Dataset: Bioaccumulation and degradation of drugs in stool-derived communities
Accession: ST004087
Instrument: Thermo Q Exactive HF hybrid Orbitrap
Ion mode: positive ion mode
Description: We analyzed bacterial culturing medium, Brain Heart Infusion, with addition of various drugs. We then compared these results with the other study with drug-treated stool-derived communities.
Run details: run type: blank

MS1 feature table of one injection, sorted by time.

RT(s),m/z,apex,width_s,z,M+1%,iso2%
206,60.058,2.8e4,3,-,-,-
207,214.030,2.0e5,13,-,-,-
207,80.131,5.6e4,6,-,-,-
207,171.113,5.1e4,24,-,-,-
207,163.095,4.1e4,33,-,-,-
207,185.097,3.4e4,4,-,-,-
207,169.086,3.2e4,2,-,-,-
207,177.149,5.5e4,24,-,-,-
207,129.074,4.5e4,3,-,-,-
207,198.176,1.4e5,2,-,-,-
207,132.096,1.2e5,3,-,-,-
207,132.130,8.1e4,29,-,-,-
207,536.165,7.3e4,11,-,-,-
207,159.121,3.6e4,7,-,-,-
208,196.184,6.9e4,25,-,-,-
208,236.113,6.1e4,11,-,-,-
208,142.959,5.7e4,10,-,-,-
208,213.209,4.4e4,7,-,-,-
208,150.091,4.1e4,4,-,-,-
208,123.100,4.0e4,9,-,-,-
208,130.065,3.7e4,5,-,-,-
208,160.097,5.2e4,5,-,-,-
208,141.091,4.4e4,20,-,-,-
208,127.058,3.9e4,8,-,-,-
208,181.122,3.6e4,7,-,-,-
209,336.923,6.1e4,25,-,-,-
209,293.196,5.2e4,15,-,-,-
209,213.124,4.6e4,7,-,-,-
209,134.109,4.4e4,3,-,-,-
209,214.117,4.4e4,10,-,-,-
209,535.838,4.2e4,3,-,-,-
209,139.112,4.0e4,3,-,-,-
209,232.114,3.9e4,5,-,-,-
209,157.974,3.6e4,5,-,-,-
209,366.865,3.3e4,4,-,-,-
209,154.123,2.8e4,10,-,-,-
209,104.925,2.8e4,3,-,-,-
209,165.102,6.3e4,30,-,-,-
209,182.989,5.2e4,3,-,-,-
209,314.850,4.8e4,5,-,-,-
209,191.082,4.4e4,2,-,-,-
209,183.149,4.1e4,2,-,-,-
209,208.191,4.0e4,5,-,-,-
209,151.112,3.9e4,5,-,-,-
209,107.049,3.6e4,8,-,-,-
209,145.985,3.2e4,3,-,-,-
209,179.143,5.5e4,8,-,-,-
209,328.012,5.4e4,8,-,-,-
209,344.930,4.6e4,9,-,-,-
209,74.024,4.6e4,6,-,-,-
209,200.972,4.3e4,6,-,-,-
210,132.096,1.0e5,3,-,-,-
210,197.167,6.0e4,7,-,-,-
210,206.067,4.3e4,5,-,-,-
210,185.989,3.6e4,5,-,-,-
210,122.060,3.4e4,4,-,-,-
210,184.133,2.8e4,3,-,-,-
210,186.112,5.6e4,10,-,-,-
210,356.279,4.7e4,15,-,-,-
211,288.984,3.9e4,7,-,-,-
211,141.004,3.5e4,2,-,-,-
211,86.060,8.3e5,8,-,-,-
211,91.055,1.6e5,20,-,-,-
211,142.962,6.2e4,9,-,-,-
211,113.060,4.7e4,5,-,-,-
211,135.080,4.6e4,10,-,-,-
211,169.086,4.1e4,5,-,-,-
211,212.149,4.0e4,10,-,-,-
211,142.991,3.8e4,3,-,-,-
211,310.222,3.7e4,18,-,-,-
212,77.040,2.1e5,4,-,-,-
212,314.941,1.3e5,36,-,-,-
212,447.347,5.0e4,5,-,-,-
212,221.154,4.5e4,7,-,-,-
212,80.131,4.0e4,3,-,-,-
212,203.971,3.6e4,3,-,-,-
212,202.144,2.9e4,6,-,-,-
212,132.096,1.2e5,7,-,-,-
212,196.118,9.5e4,14,-,-,-
212,335.125,5.6e4,9,-,-,-
212,167.107,5.4e4,11,-,-,-
212,228.105,5.0e4,4,-,-,-
212,289.890,3.6e4,5,-,-,-
212,245.186,3.0e4,3,-,-,-
212,214.033,1.7e5,5,-,-,-
212,235.169,4.1e4,6,-,-,-
212,249.135,3.3e4,4,-,-,-
213,151.062,4.4e4,7,-,-,-
213,159.113,3.5e4,5,-,-,-
213,119.084,3.2e4,11,-,-,-
213,304.892,1.2e5,34,-,-,-
213,197.167,6.4e4,6,-,-,-
213,339.904,5.1e4,4,-,-,-
213,327.078,3.6e4,2,-,-,-
213,181.122,3.5e4,7,-,-,-
213,471.796,3.2e4,4,-,-,-
214,392.884,4.4e4,4,-,-,-
214,208.191,2.8e4,6,-,-,-
214,90.057,4.7e4,6,-,-,-
214,152.071,3.4e4,4,-,-,-
214,232.114,3.4e4,5,-,-,-
214,111.969,3.4e4,4,-,-,-
214,185.097,3.0e4,5,-,-,-
214,188.979,3.0e4,2,-,-,-
214,214.101,2.5e5,10,-,-,-
214,132.074,9.0e4,27,-,-,-
214,118.092,5.8e4,16,-,-,-
214,314.850,4.8e4,8,-,-,-
214,330.170,4.6e4,5,-,-,-
214,120.091,4.0e4,3,-,-,-
215,197.168,4.5e4,2,-,-,-
215,252.181,3.4e4,7,-,-,-
215,453.785,3.3e4,5,-,-,-
215,96.053,3.3e4,3,-,-,-
215,151.112,6.0e4,3,-,-,-
215,118.069,4.5e4,2,-,-,-
215,179.128,4.4e4,8,-,-,-
215,111.081,4.4e4,6,-,-,-
216,171.076,6.0e4,22,-,-,-
216,253.180,5.3e4,7,-,-,-
216,80.131,3.7e4,4,-,-,-
216,254.009,3.7e4,2,-,-,-
216,77.040,1.7e5,9,-,-,-
216,196.222,8.5e4,7,-,-,-
216,132.131,8.5e4,10,-,-,-
216,404.816,2.9e4,2,-,-,-
217,214.070,1.3e5,8,-,-,-
217,158.949,5.6e4,4,-,-,-
217,309.227,4.8e4,7,-,-,-
217,258.980,3.3e4,3,-,-,-
217,168.138,3.3e4,3,-,-,-
217,537.536,5.0e5,8,1,44,11
217,60.046,4.5e4,3,-,-,-
217,119.086,4.5e4,8,-,-,-
217,179.143,3.5e4,6,-,-,-
217,124.087,9.6e5,7,-,-,-
217,663.454,1.7e5,8,-,-,-
217,139.050,5.3e4,15,-,-,-
217,682.486,5.2e4,6,-,-,-
217,197.168,4.4e4,2,-,-,-
217,304.913,4.3e4,2,-,-,-
217,221.153,4.1e4,3,-,-,-
217,112.040,3.4e4,3,-,-,-
217,169.134,3.2e4,5,-,-,-
217,242.285,3.0e4,4,-,-,-
218,177.055,4.0e4,5,-,-,-
218,252.189,3.8e4,6,-,-,-
218,75.056,3.3e4,6,-,-,-
218,149.071,3.2e4,9,-,-,-
218,88.112,6.7e5,38,-,-,-
218,120.091,4.3e4,6,-,-,-
218,191.082,4.1e4,9,-,-,-
219,492.816,6.8e4,13,-,-,-
219,152.082,4.2e4,6,-,-,-
219,680.481,3.1e5,7,1,58,-
219,685.436,6.5e4,5,-,-,-
219,159.121,3.9e4,10,-,-,-
219,128.144,3.5e4,7,-,-,-
219,207.159,3.3e4,3,-,-,-
220,153.091,4.1e4,5,-,-,-
220,60.058,4.7e4,5,-,-,-
220,113.108,4.3e4,6,-,-,-
220,144.081,3.5e4,8,-,-,-
220,254.009,3.0e4,3,-,-,-
220,132.096,1.1e5,12,-,-,-
220,165.102,5.0e4,7,-,-,-
221,197.167,5.4e4,6,-,-,-
221,254.949,4.6e4,4,-,-,-
221,588.552,3.7e4,4,-,-,-
221,196.152,3.5e4,2,-,-,-
221,132.105,2.7e5,3,-,-,-
221,91.055,1.5e5,3,-,-,-
221,214.031,1.4e5,5,-,-,-
221,318.887,5.4e4,16,-,-,-
221,81.045,4.0e4,5,-,-,-
221,249.135,3.8e4,4,-,-,-
221,213.123,3.7e4,5,-,-,-
221,160.097,3.7e4,3,-,-,-
222,132.109,1.2e5,3,-,-,-
222,196.119,8.7e4,3,-,-,-
222,196.155,5.4e4,8,-,-,-
222,567.573,5.1e4,5,-,-,-
222,139.050,4.5e4,5,-,-,-
222,301.141,4.3e4,6,-,-,-
222,232.027,3.9e4,14,-,-,-
222,131.082,2.8e4,3,-,-,-
222,132.097,8.8e4,4,-,-,-
222,232.113,3.4e4,3,-,-,-
222,131.974,4.4e4,3,-,-,-
222,127.050,3.5e4,4,-,-,-
222,152.054,3.2e4,5,-,-,-
223,566.570,1.9e5,9,-,-,-
223,168.138,2.9e4,5,-,-,-
223,165.091,2.6e4,4,-,-,-
223,198.177,1.5e5,8,-,-,-
223,293.196,3.7e4,5,-,-,-
224,74.097,9.3e5,2,-,-,-
224,225.204,3.4e4,3,-,-,-
224,134.109,3.3e4,4,-,-,-
224,326.254,2.9e4,3,-,-,-
224,110.072,4.1e4,7,-,-,-
224,177.055,3.4e4,2,-,-,-
224,212.165,3.2e4,5,-,-,-
224,107.061,3.1e4,4,-,-,-
225,299.258,2.6e4,2,-,-,-
225,97.065,3.8e4,2,-,-,-
225,462.147,3.0e4,5,-,-,-
225,80.131,4.5e4,7,-,-,-
226,91.055,1.2e5,2,-,-,-
226,196.118,8.0e4,3,-,-,-
226,132.111,5.7e4,5,-,-,-
226,513.819,2.6e4,3,-,-,-
226,84.081,7.6e5,8,-,-,-
